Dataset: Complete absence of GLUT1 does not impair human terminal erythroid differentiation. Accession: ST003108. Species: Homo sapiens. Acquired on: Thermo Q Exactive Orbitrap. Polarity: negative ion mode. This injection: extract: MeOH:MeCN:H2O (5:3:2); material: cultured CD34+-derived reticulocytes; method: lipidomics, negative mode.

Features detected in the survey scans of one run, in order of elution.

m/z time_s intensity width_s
269.1033 281 1.5e4 6
280.0243 282 2.9e4 58
249.8168 282 1.8e4 10
229.0715 282 1.5e4 14
198.9071 282 1.8e5 55
216.9249 282 3.9e4 43
374.0544 282 3.6e4 56
273.0982 282 2.9e4 67
220.9203 282 1.8e4 9
347.0353 282 1.8e4 6
187.8841 282 4.9e4 51
257.9473 282 4.2e4 27
218.9218 282 4.0e4 10
377.0860 282 2.6e4 4
221.9709 282 2.4e4 63
1099.2026 282 1.5e4 4
182.9294 283 1.9e5 9
244.9653 283 9.0e4 46
143.8675 283 6.8e4 58
220.8727 283 6.6e4 55
213.9259 283 4.9e4 58
155.9102 283 4.6e4 50
222.9517 283 4.4e4 24
145.8645 283 3.9e4 3
214.9034 283 3.2e4 70
157.9073 283 2.9e4 56
197.9296 283 2.3e4 8
194.8528 283 2.2e4 34
152.9356 283 2.1e4 2
221.0667 283 1.8e4 15
194.8771 283 1.8e4 16
192.9581 283 1.7e5 5
211.9289 283 1.3e5 73
193.8535 283 9.5e4 56
195.9326 283 7.3e4 4
194.9551 283 5.6e4 5
203.9996 283 4.6e4 4
231.9433 283 4.6e4 7
186.8862 283 4.4e4 9
197.9059 283 4.4e4 27
213.9055 283 4.3e4 27
220.9957 283 4.2e4 5
179.9547 283 3.1e4 3
132.8667 283 3.0e4 5
188.8831 283 2.8e4 35
169.8335 283 2.7e4 2
179.9020 283 2.3e4 3
134.8639 283 1.7e4 3
1160.1674 283 1.7e4 6
293.9328 283 1.6e4 2
190.8586 284 1.5e5 68
210.9310 284 1.5e5 39
219.9773 284 1.3e5 5
174.8281 284 1.2e5 5
192.8557 284 1.0e5 65
202.0256 284 9.2e4 4
197.8517 284 8.9e4 5
212.9271 284 8.4e4 12
144.8653 284 8.3e4 69
238.9688 284 8.0e4 6
195.8547 284 6.8e4 4
176.9802 284 6.0e4 5
146.8624 284 5.8e4 69
217.8779 284 5.2e4 5
204.9241 284 5.0e4 4
341.1093 284 4.9e4 5
244.8968 284 4.3e4 5
176.8254 284 4.2e4 5
199.8493 284 3.8e4 5
434.2188 284 3.4e4 10
178.9776 284 3.2e4 6
214.9237 284 2.9e4 5
177.9049 284 2.8e4 4
190.9854 284 2.7e4 10
322.8392 284 2.6e4 2
202.9869 284 2.5e4 3
274.9622 284 2.5e4 2
320.8421 284 2.5e4 2
171.8844 284 2.4e4 21
219.8753 284 2.4e4 4
301.9812 284 2.3e4 2
392.9652 284 2.2e4 2
262.8835 284 2.1e4 2
215.9016 284 2.0e4 25
206.9213 284 1.9e4 2
175.9617 284 1.5e4 3
316.9792 284 1.2e5 3
299.0065 284 1.1e5 3
283.0289 284 8.1e4 3
237.9502 284 6.4e4 23
236.9920 284 6.1e4 3
381.0097 284 5.3e4 2
271.9410 284 4.7e4 4
182.9207 284 3.0e4 4
399.9797 284 2.6e4 3
211.9191 284 2.4e4 4
463.0129 284 2.3e4 2
365.0320 284 2.3e4 2
160.9784 284 2.3e4 10
319.9537 284 2.1e4 2
174.9535 284 1.6e4 4
158.9810 284 1.4e4 3
143.9904 285 1.8e5 3
317.9765 285 6.3e4 3
168.0019 285 5.4e4 3
185.9105 285 4.9e4 10
180.9229 285 4.4e4 5
362.9823 285 4.3e4 2
280.9788 285 3.9e4 2
318.9740 285 3.7e4 3
225.9943 285 3.1e4 2
198.9751 285 2.7e4 2
337.2367 285 2.6e4 22
239.9456 285 2.5e4 7
244.9528 285 1.9e4 8
148.9692 285 1.6e4 3
174.0012 285 1.5e4 3
320.9976 285 1.5e4 2
305.0235 285 2.0e5 3
223.0199 285 1.8e5 3
387.0267 285 1.3e5 3
398.9822 285 6.5e4 3
282.9485 285 5.6e4 3
181.9370 285 4.7e4 2
469.0297 285 4.2e4 3
480.9856 285 3.8e4 2
261.8785 285 3.4e4 1
305.0598 285 3.3e4 3
288.8978 285 3.2e4 2
390.0011 285 2.8e4 3
400.9772 285 2.6e4 3
307.9979 285 2.6e4 3
172.9572 285 2.4e4 2
240.9785 285 2.3e4 2
320.9717 285 2.2e4 2
263.0128 285 2.1e4 2
127.0001 285 1.9e4 2
444.9855 285 1.9e4 2
196.9938 285 1.8e4 2
171.0266 285 1.7e4 3
472.0041 285 1.7e4 2
427.0187 285 1.2e4 7
200.9446 286 8.0e4 2
818.5926 286 4.0e4 5
816.5775 286 3.5e4 5
345.0158 286 3.4e4 7
176.9486 286 3.2e4 2
183.0040 286 3.1e4 15
154.9464 286 3.1e4 3
840.5760 286 2.8e4 6
181.0089 286 2.4e4 6
285.9230 286 2.2e4 3
738.5088 286 2.2e4 5
764.5235 286 2.0e4 4
832.5126 286 2.0e4 8
347.0116 286 1.5e4 2
949.1651 286 1.2e4 7
197.0199 286 1.0e4 2
253.1445 286 9.8e3 13
226.9943 286 5.1e4 10
236.9160 286 3.3e4 2
156.9421 286 2.5e4 3
174.9332 286 2.3e4 6
161.0994 286 1.8e4 2
178.9442 286 1.6e4 2
227.9896 286 1.3e4 6
461.1163 286 1.2e4 12
274.8794 286 6.1e4 4
201.8923 286 3.9e4 3
354.8520 286 3.1e4 3
272.8836 286 1.8e4 3
199.8966 287 6.3e4 4
278.8712 287 4.0e4 4
1138.2859 287 2.5e4 2
197.9010 287 2.4e4 3
1138.1192 287 2.4e4 2
387.9562 287 2.1e4 3
490.2524 287 2.0e4 4
142.9431 287 1.6e4 8
926.4702 287 1.4e4 5
185.0449 287 1.3e4 7
352.8563 287 1.2e4 4
245.0667 287 1.2e4 2
727.1084 287 9.6e3 4
287.1868 287 9.4e3 3
196.9010 287 1.5e5 3
215.0921 287 7.4e4 99
277.8745 287 6.7e4 4
160.9729 287 5.5e4 10
482.2547 287 5.1e4 4
213.0765 287 3.3e4 72
1386.9352 287 1.7e4 3
406.2728 287 1.7e4 5
261.0981 287 1.5e4 7
766.5400 287 1.4e4 4
182.9495 287 1.1e4 10
331.9954 287 9.9e3 5
269.1760 287 9.7e3 8
343.2127 287 9.0e3 4
380.2575 288 1.1e5 5
231.0872 288 9.9e4 6
201.0763 288 3.2e4 75
263.0717 288 2.6e4 4
835.5335 288 1.7e4 7
411.0241 288 1.5e4 5
303.1088 288 1.3e4 5
269.1396 288 1.3e4 9
144.0444 288 1.2e4 13
189.0397 288 1.1e4 9
139.0221 288 1.1e4 2
836.5454 288 4.4e4 6
263.0353 288 2.7e4 4
221.0608 288 2.5e4 4
247.0823 288 2.0e4 5
189.0762 288 1.3e4 8
175.0604 288 1.3e4 6
275.1139 288 1.2e4 7
164.8882 288 1.1e4 4
215.0557 288 1.0e4 8
301.2022 288 9.9e3 4
1387.1866 288 9.7e3 4
221.0244 289 1.1e5 5
376.2260 289 5.9e4 5
838.5608 289 3.7e4 5
145.0496 289 3.2e4 11
131.0338 289 2.5e4 7
217.0713 289 1.2e4 9
311.2957 289 9.4e3 8
328.9845 289 3.1e4 7
834.5298 289 3.0e4 6
410.9874 289 2.6e4 7
340.9405 289 2.5e4 7
331.9591 289 2.0e4 8
222.8405 289 1.3e4 6
239.1650 289 1.0e4 8
166.0217 289 9.1e3 10
179.0133 289 3.3e4 8
808.5144 289 3.2e4 7
217.9008 289 2.3e4 9
329.0207 289 1.7e4 5
1069.4470 289 1.6e4 3
286.9738 289 1.3e4 6
270.9427 289 1.2e4 6
254.2206 289 1.1e4 8
243.1964 289 9.1e3 8
352.9457 290 1.6e4 5
222.0278 290 9.4e3 3
246.9811 290 4.2e4 7
247.0175 290 2.3e4 7
437.2085 290 9.8e3 3
162.9302 290 9.5e3 11
270.1669 290 6.9e3 4
141.0908 290 1.7e4 6
205.1592 290 9.0e3 8
177.0912 290 9.0e3 5
209.1542 290 8.1e3 6
283.2478 290 7.7e3 5
283.1553 291 7.6e3 3
289.9485 291 1.1e4 7
204.9701 291 8.6e3 4
205.0864 292 6.7e3 4
364.9609 293 8.8e3 6
275.1655 293 7.4e3 2
142.9237 293 5.8e3 3
294.1791 293 9.5e3 8
325.1658 293 6.5e3 2
214.1444 294 6.1e3 4
221.0664 294 7.7e3 6
949.1646 295 8.0e3 4
140.0341 295 6.5e3 3
746.1376 295 6.4e3 4
200.1286 295 6.6e3 3
200.1367 296 6.8e3 4
198.0766 296 7.7e3 6
130.0497 296 7.4e3 3
208.9497 298 6.8e3 5
